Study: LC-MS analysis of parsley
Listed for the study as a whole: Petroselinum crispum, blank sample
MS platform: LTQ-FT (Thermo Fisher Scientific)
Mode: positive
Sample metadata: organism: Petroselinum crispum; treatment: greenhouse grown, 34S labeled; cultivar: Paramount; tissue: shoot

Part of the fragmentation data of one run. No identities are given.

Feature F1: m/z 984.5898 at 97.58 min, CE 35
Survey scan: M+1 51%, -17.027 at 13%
557.0436 = 59 / 646.1754 = 89 / 659.5503 = 61 / 668.3729 = 54 / 689.6849 = 65 / 722.5682 = 95 / 733.3263 = 62 / 804.2743 = 69 / 818.4508 = 100 / 926.5801 = 62

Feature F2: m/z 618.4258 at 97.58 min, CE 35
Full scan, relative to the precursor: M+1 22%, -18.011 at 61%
182.0579 = 13 / 223.0590 = 10 / 297.0577 = 13 / 392.3665 = 26 / 393.2766 = 28 / 394.0121 = 22 / 522.5611 = 13 / 560.5054 = 19 / 582.2928 = 17 / 600.4252 = 100

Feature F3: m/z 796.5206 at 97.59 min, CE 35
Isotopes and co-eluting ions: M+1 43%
436.6938 = 37 / 453.3392 = 42 / 493.9709 = 31 / 593.6198 = 30 / 617.6061 = 39 / 634.4443 = 36 / 743.1562 = 34 / 750.3914 = 35 / 760.7700 = 49 / 778.3514 = 100

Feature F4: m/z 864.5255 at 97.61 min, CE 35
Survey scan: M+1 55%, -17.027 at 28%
501.6772 = 7 / 518.7869 = 8 / 564.7492 = 8 / 622.4935 = 8 / 665.3631 = 17 / 683.0618 = 44 / 723.2186 = 6 / 743.0587 = 23 / 846.3478 = 47 / 847.1717 = 100

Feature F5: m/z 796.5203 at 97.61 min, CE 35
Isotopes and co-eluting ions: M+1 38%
332.7662 = 79 / 429.3992 = 46 / 522.2753 = 44 / 534.3760 = 56 / 568.5887 = 55 / 599.4337 = 100 / 620.8094 = 58 / 634.3091 = 73 / 761.1934 = 71 / 778.6376 = 87

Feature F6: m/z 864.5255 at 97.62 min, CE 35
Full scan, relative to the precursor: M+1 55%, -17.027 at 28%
330.3174 = 20 / 587.3478 = 22 / 594.4738 = 23 / 649.2158 = 24 / 682.9846 = 23 / 683.9001 = 55 / 684.5023 = 19 / 744.4465 = 25 / 847.7695 = 100 / 848.4243 = 32

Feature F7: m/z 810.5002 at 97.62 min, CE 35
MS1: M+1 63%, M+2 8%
567.4457 = 34 / 573.9456 = 44 / 594.1336 = 55 / 595.3273 = 51 / 613.3192 = 50 / 640.6424 = 36 / 669.4348 = 49 / 709.8394 = 38 / 775.2757 = 100 / 793.2060 = 48

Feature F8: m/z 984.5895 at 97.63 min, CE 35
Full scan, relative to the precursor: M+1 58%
580.3619 = 33 / 588.6390 = 100 / 669.1974 = 33 / 709.3441 = 46 / 721.1283 = 42 / 798.6979 = 43 / 855.6274 = 44 / 925.7719 = 40 / 941.4847 = 37 / 967.0938 = 46

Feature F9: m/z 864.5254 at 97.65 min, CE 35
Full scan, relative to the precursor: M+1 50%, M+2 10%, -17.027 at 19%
511.5835 = 9 / 515.7211 = 11 / 667.9395 = 9 / 682.0286 = 9 / 682.8862 = 15 / 684.0690 = 35 / 733.4333 = 7 / 828.2484 = 9 / 829.1934 = 8 / 848.1785 = 100

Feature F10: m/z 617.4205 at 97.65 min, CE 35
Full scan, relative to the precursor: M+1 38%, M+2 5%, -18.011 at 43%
281.1768 = 9 / 373.3806 = 9 / 377.2803 = 9 / 409.4950 = 9 / 431.3226 = 16 / 525.3641 = 15 / 559.2905 = 16 / 581.3810 = 17 / 599.4440 = 100 / 600.2326 = 13

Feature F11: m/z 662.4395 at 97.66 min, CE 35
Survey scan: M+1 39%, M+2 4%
241.2522 = 9 / 242.2818 = 2 / 521.6290 = 24 / 522.5091 = 100 / 551.3974 = 2 / 603.2899 = 2 / 607.4232 = 6 / 645.4144 = 5

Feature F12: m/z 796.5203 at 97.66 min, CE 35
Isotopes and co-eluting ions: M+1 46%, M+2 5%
223.0633 = 35 / 311.1635 = 28 / 411.3084 = 35 / 481.2115 = 41 / 502.6756 = 38 / 519.9242 = 26 / 582.3071 = 25 / 667.3453 = 59 / 755.4902 = 28 / 779.5581 = 100

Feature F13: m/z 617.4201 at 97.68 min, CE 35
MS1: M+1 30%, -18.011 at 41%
209.0336 = 5 / 299.2306 = 8 / 443.2928 = 7 / 499.7270 = 5 / 507.3779 = 6 / 543.2795 = 5 / 559.5705 = 6 / 571.0263 = 6 / 581.4453 = 20 / 599.3636 = 100

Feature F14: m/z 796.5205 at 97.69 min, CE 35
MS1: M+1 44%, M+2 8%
343.7116 = 40 / 585.3348 = 39 / 627.7268 = 47 / 648.3675 = 34 / 715.8939 = 39 / 723.2199 = 30 / 737.4429 = 100 / 751.4525 = 74 / 779.4815 = 63 / 780.3614 = 73

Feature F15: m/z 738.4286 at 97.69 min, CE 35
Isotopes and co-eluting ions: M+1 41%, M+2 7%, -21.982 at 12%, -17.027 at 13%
234.9544 = 21 / 278.8161 = 14 / 366.9091 = 17 / 498.8760 = 11 / 540.5681 = 17 / 541.2537 = 100 / 595.7966 = 16 / 596.4840 = 30 / 597.4399 = 30 / 702.4283 = 11

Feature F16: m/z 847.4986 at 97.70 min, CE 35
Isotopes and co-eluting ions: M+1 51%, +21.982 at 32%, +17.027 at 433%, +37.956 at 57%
281.8788 = 32 / 501.3595 = 42 / 519.3770 = 56 / 575.4112 = 35 / 659.6208 = 42 / 743.3972 = 51 / 773.3304 = 48 / 787.5129 = 31 / 803.6262 = 46 / 829.3536 = 100

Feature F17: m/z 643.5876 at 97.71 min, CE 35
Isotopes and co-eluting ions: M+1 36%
218.1207 = 13 / 427.3773 = 24 / 446.0378 = 12 / 493.2512 = 14 / 540.4285 = 20 / 559.1199 = 15 / 575.3514 = 18 / 608.6021 = 14 / 625.2673 = 100 / 626.4408 = 42

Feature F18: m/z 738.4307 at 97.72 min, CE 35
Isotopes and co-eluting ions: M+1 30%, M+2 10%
235.0361 = 17 / 264.9953 = 7 / 279.0956 = 13 / 309.0844 = 7 / 366.9551 = 10 / 499.2599 = 11 / 541.1683 = 100 / 596.4688 = 45 / 597.5328 = 11 / 702.4109 = 7

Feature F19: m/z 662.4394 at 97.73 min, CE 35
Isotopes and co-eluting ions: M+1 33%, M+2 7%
241.1489 = 7 / 242.1641 = 3 / 338.3315 = 1 / 521.5012 = 19 / 522.4454 = 100 / 551.2636 = 3 / 591.5110 = 1 / 605.5212 = 2 / 607.4263 = 4 / 645.2857 = 6

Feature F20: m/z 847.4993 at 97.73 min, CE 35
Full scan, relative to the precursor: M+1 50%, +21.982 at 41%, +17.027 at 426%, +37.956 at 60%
491.4998 = 71 / 519.4442 = 95 / 543.4031 = 60 / 559.3194 = 64 / 566.8361 = 69 / 605.4359 = 72 / 647.2462 = 63 / 673.5585 = 83 / 828.9567 = 100 / 829.7073 = 78

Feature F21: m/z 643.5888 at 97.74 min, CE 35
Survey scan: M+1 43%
325.0951 = 21 / 415.3904 = 21 / 427.1661 = 21 / 445.8921 = 20 / 523.5443 = 36 / 555.2245 = 38 / 583.3658 = 42 / 608.1627 = 20 / 625.4893 = 100 / 626.5618 = 25

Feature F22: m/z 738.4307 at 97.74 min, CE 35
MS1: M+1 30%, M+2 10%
234.9432 = 26 / 265.9644 = 9 / 278.9782 = 21 / 323.6682 = 9 / 498.8859 = 14 / 500.1207 = 11 / 541.0712 = 100 / 542.2139 = 75 / 703.3560 = 10 / 721.3870 = 10

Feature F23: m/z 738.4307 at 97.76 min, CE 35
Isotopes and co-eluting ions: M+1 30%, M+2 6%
234.9874 = 30 / 264.9764 = 8 / 278.9291 = 16 / 309.0806 = 8 / 323.0782 = 11 / 366.9790 = 14 / 498.8692 = 11 / 500.1597 = 7 / 541.0711 = 100 / 542.0778 = 63

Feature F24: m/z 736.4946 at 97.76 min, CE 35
456.5133 = 2 / 509.7821 = 1 / 522.0957 = 3 / 595.4458 = 100 / 615.1249 = 1 / 700.3510 = 1 / 717.5651 = 2 / 718.4819 = 4

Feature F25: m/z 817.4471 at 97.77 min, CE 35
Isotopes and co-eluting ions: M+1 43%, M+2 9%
441.0483 = 12 / 492.3364 = 14 / 493.3466 = 22 / 507.0634 = 23 / 565.5707 = 23 / 567.4653 = 17 / 653.8502 = 29 / 655.1921 = 100 / 799.0444 = 32 / 799.8472 = 22

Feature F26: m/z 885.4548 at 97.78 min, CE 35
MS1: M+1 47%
429.4657 = 12 / 551.5814 = 13 / 557.3954 = 25 / 559.5837 = 13 / 573.4116 = 21 / 597.4604 = 17 / 604.2310 = 10 / 720.8182 = 56 / 721.5522 = 100 / 867.5950 = 19

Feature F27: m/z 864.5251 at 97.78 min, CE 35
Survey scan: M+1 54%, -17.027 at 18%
330.3876 = 17 / 454.7045 = 13 / 455.9180 = 14 / 521.5408 = 16 / 554.6732 = 13 / 613.1659 = 15 / 657.0263 = 17 / 684.4603 = 22 / 830.1193 = 15 / 849.1462 = 100

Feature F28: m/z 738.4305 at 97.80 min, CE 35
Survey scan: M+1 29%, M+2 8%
234.9355 = 44 / 278.9688 = 22 / 279.8372 = 16 / 280.9900 = 15 / 322.9966 = 32 / 541.0817 = 89 / 542.1924 = 84 / 543.1606 = 100 / 704.4862 = 38 / 721.7213 = 20

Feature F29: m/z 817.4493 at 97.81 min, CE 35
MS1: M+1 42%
291.2980 = 13 / 321.2650 = 13 / 465.8130 = 20 / 507.2795 = 14 / 550.0385 = 11 / 567.2678 = 21 / 654.3605 = 44 / 655.4484 = 100 / 773.4647 = 11 / 799.7169 = 33

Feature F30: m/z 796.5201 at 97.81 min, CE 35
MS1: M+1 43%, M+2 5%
392.4143 = 73 / 451.2531 = 43 / 468.5328 = 73 / 522.2950 = 54 / 553.4207 = 47 / 597.1304 = 53 / 636.2136 = 52 / 647.5448 = 100 / 674.1155 = 50 / 780.5590 = 52

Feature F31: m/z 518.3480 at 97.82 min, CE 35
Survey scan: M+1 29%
221.9778 = 23 / 268.2994 = 100 / 269.2725 = 23 / 271.1043 = 42 / 294.3564 = 23 / 326.9372 = 28 / 402.1802 = 32 / 430.4618 = 23 / 431.2947 = 30 / 500.4335 = 86

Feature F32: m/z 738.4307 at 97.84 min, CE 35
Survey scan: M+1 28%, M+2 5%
235.0989 = 27 / 278.9406 = 23 / 280.0093 = 14 / 322.9158 = 16 / 366.9671 = 14 / 498.9736 = 22 / 541.1022 = 100 / 542.0845 = 100 / 543.1284 = 89 / 704.8214 = 23

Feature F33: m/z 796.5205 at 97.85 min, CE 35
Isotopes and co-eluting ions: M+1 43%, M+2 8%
470.3069 = 44 / 512.1299 = 44 / 624.4321 = 40 / 635.4402 = 54 / 636.2192 = 55 / 675.4706 = 41 / 717.6484 = 62 / 738.6328 = 44 / 745.4653 = 63 / 780.2200 = 100

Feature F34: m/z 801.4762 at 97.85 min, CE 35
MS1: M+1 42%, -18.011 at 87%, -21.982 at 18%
333.1913 = 4 / 453.2838 = 2 / 491.3040 = 100 / 492.3276 = 5 / 551.3854 = 37 / 552.4199 = 1 / 639.3627 = 3 / 689.2705 = 3 / 703.2583 = 7 / 782.8608 = 2

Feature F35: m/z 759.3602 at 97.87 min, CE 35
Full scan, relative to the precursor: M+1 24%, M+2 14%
282.0556 = 9 / 481.2408 = 100 / 519.3090 = 34 / 561.5396 = 29 / 618.6030 = 14 / 657.5761 = 9 / 715.4402 = 12 / 723.2224 = 10 / 740.4594 = 14 / 741.5152 = 29

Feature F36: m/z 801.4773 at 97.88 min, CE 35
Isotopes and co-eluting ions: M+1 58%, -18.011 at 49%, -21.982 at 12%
333.2979 = 10 / 439.1554 = 2 / 453.3307 = 3 / 491.3046 = 100 / 492.4196 = 4 / 521.3068 = 2 / 551.4011 = 37 / 639.5197 = 3 / 689.4571 = 7 / 703.4658 = 6

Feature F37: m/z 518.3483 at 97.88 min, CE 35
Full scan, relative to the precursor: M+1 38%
210.1627 = 25 / 211.1404 = 31 / 254.0145 = 18 / 268.3278 = 100 / 270.9637 = 27 / 272.0606 = 24 / 290.2398 = 18 / 297.9410 = 23 / 491.5607 = 17 / 500.4069 = 60

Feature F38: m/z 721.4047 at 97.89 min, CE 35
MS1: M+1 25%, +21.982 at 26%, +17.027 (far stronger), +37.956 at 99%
271.1233 = 13 / 315.9913 = 11 / 340.2852 = 12 / 423.1987 = 10 / 477.4825 = 11 / 585.9074 = 12 / 671.3365 = 15 / 685.4879 = 13 / 689.3004 = 100 / 703.6971 = 20

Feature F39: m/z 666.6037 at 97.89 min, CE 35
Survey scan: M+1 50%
308.7750 = 27 / 311.3549 = 28 / 434.5345 = 29 / 451.2252 = 28 / 525.0906 = 24 / 535.1900 = 29 / 554.4565 = 32 / 621.3784 = 26 / 648.4846 = 100 / 649.5355 = 29

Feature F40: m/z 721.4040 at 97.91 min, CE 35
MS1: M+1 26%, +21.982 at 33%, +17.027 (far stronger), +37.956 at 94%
495.4589 = 13 / 585.2168 = 7 / 633.3597 = 10 / 661.4078 = 25 / 662.5817 = 7 / 663.5171 = 13 / 671.4507 = 10 / 689.2902 = 100 / 690.0522 = 7 / 703.3478 = 30

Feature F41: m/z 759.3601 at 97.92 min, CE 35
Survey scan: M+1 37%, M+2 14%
481.2108 = 100 / 519.5762 = 38 / 561.5239 = 43 / 596.4442 = 21 / 691.6807 = 38 / 708.3728 = 21 / 715.3796 = 59 / 723.1508 = 37 / 740.8656 = 80 / 741.5134 = 54

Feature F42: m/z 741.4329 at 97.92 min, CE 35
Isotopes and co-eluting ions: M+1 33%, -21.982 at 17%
235.1296 = 15 / 236.0730 = 16 / 278.8647 = 21 / 279.8148 = 16 / 541.1851 = 38 / 542.1849 = 100 / 543.2859 = 86 / 544.2398 = 31 / 705.9557 = 17 / 724.2205 = 14

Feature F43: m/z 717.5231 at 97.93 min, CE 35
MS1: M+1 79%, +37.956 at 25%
352.3281 = 3 / 491.3856 = 9 / 505.2761 = 4 / 509.6539 = 4 / 543.5846 = 9 / 583.4227 = 100 / 629.1097 = 5 / 659.4944 = 4 / 697.8392 = 4 / 699.5351 = 13

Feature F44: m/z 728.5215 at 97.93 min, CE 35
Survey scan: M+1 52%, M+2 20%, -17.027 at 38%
479.2936 = 38 / 513.3914 = 30 / 531.3283 = 95 / 543.1381 = 76 / 544.3076 = 28 / 545.2901 = 30 / 599.7423 = 88 / 693.3203 = 34 / 710.6541 = 100 / 711.4628 = 48

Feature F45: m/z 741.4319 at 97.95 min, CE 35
235.1346 = 34 / 236.0358 = 32 / 278.6967 = 23 / 279.9742 = 25 / 541.3104 = 51 / 542.0793 = 83 / 543.1309 = 100 / 544.1995 = 77 / 705.3266 = 26 / 723.2610 = 25

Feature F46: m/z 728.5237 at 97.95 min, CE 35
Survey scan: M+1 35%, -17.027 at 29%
520.1372 = 21 / 531.5759 = 25 / 549.1749 = 21 / 599.3746 = 100 / 639.7904 = 32 / 675.3493 = 25 / 693.3444 = 44 / 710.1467 = 25 / 710.7546 = 99 / 711.3824 = 39

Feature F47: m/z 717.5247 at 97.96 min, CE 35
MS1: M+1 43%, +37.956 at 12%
453.4954 = 6 / 491.3988 = 7 / 505.2252 = 4 / 509.5223 = 4 / 524.1182 = 3 / 543.3890 = 5 / 583.4116 = 100 / 615.5705 = 3 / 699.3804 = 16 / 700.2523 = 4

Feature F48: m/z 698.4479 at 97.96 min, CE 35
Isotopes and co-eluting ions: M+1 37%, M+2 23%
427.1926 = 7 / 499.4130 = 9 / 501.3010 = 100 / 566.2851 = 8 / 587.1490 = 8 / 645.3976 = 50 / 652.1458 = 8 / 663.2782 = 23 / 679.4346 = 12 / 680.6330 = 17

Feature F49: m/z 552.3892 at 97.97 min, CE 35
281.2797 = 7 / 282.2623 = 8 / 307.3696 = 8 / 462.3264 = 8 / 462.9849 = 8 / 499.2910 = 12 / 516.8284 = 56 / 517.5114 = 100 / 534.5130 = 36 / 535.2269 = 9

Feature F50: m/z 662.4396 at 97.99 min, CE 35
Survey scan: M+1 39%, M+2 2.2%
241.2354 = 9 / 521.3857 = 100

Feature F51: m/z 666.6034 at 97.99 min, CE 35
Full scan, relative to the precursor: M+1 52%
311.2832 = 57 / 350.7691 = 38 / 441.2161 = 40 / 525.5252 = 29 / 567.4786 = 24 / 599.4456 = 100 / 606.2749 = 28 / 632.3621 = 25 / 648.6688 = 99 / 649.3847 = 66

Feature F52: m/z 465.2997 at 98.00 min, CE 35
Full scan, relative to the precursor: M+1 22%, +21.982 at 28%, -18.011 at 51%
291.2695 = 28 / 296.3648 = 46 / 377.2267 = 34 / 381.1381 = 22 / 403.2477 = 39 / 405.4049 = 100 / 419.2993 = 21 / 421.4008 = 25 / 423.3804 = 24 / 447.4080 = 83

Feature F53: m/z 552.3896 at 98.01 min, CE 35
285.1968 = 8 / 371.3315 = 6 / 373.2435 = 5 / 444.6529 = 8 / 498.5170 = 5 / 499.3475 = 16 / 517.4452 = 100 / 533.7263 = 11 / 534.5955 = 17 / 535.4261 = 17

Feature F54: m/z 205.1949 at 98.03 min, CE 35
80.9561 = 8 / 95.0205 = 24 / 107.0572 = 7 / 109.0810 = 37 / 120.9575 = 35 / 123.0082 = 100 / 134.9551 = 42 / 149.0180 = 91 / 163.1295 = 14 / 177.0388 = 4

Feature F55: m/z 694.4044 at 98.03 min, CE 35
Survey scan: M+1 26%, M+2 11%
221.1063 = 5 / 235.0020 = 23 / 278.9662 = 12 / 308.9816 = 12 / 322.8892 = 13 / 454.9791 = 10 / 496.4728 = 11 / 497.1891 = 100 / 658.6982 = 12 / 675.7822 = 5

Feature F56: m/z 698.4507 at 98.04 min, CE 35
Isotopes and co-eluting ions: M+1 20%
310.7426 = 7 / 376.9572 = 14 / 483.4499 = 13 / 501.4390 = 100 / 617.4468 = 8 / 645.3356 = 39 / 662.0591 = 22 / 663.1788 = 20 / 667.4037 = 8 / 680.5712 = 39

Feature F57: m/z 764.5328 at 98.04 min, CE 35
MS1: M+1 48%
412.0115 = 13 / 483.4744 = 18 / 534.0725 = 11 / 585.5097 = 23 / 613.3893 = 16 / 623.5090 = 17 / 661.2015 = 14 / 729.3594 = 29 / 746.5784 = 100 / 748.5866 = 16

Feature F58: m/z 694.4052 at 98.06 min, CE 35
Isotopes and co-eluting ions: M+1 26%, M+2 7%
221.1316 = 6 / 235.0022 = 19 / 265.0190 = 4 / 279.0865 = 7 / 309.0745 = 12 / 323.0344 = 14 / 366.9537 = 6 / 454.9609 = 10 / 497.0764 = 100 / 658.5678 = 11

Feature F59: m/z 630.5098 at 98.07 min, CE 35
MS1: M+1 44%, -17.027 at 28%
333.3353 = 3 / 335.2880 = 15 / 337.3099 = 5 / 489.3527 = 3 / 521.3786 = 4 / 539.3896 = 2 / 559.7155 = 2 / 595.5482 = 15 / 612.0962 = 4 / 613.4072 = 100

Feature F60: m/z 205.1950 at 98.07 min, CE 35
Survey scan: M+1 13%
81.0368 = 6 / 94.9189 = 20 / 106.9660 = 7 / 108.9982 = 31 / 120.9109 = 34 / 123.0595 = 100 / 134.9692 = 40 / 149.1122 = 94 / 163.0867 = 14 / 177.1057 = 3
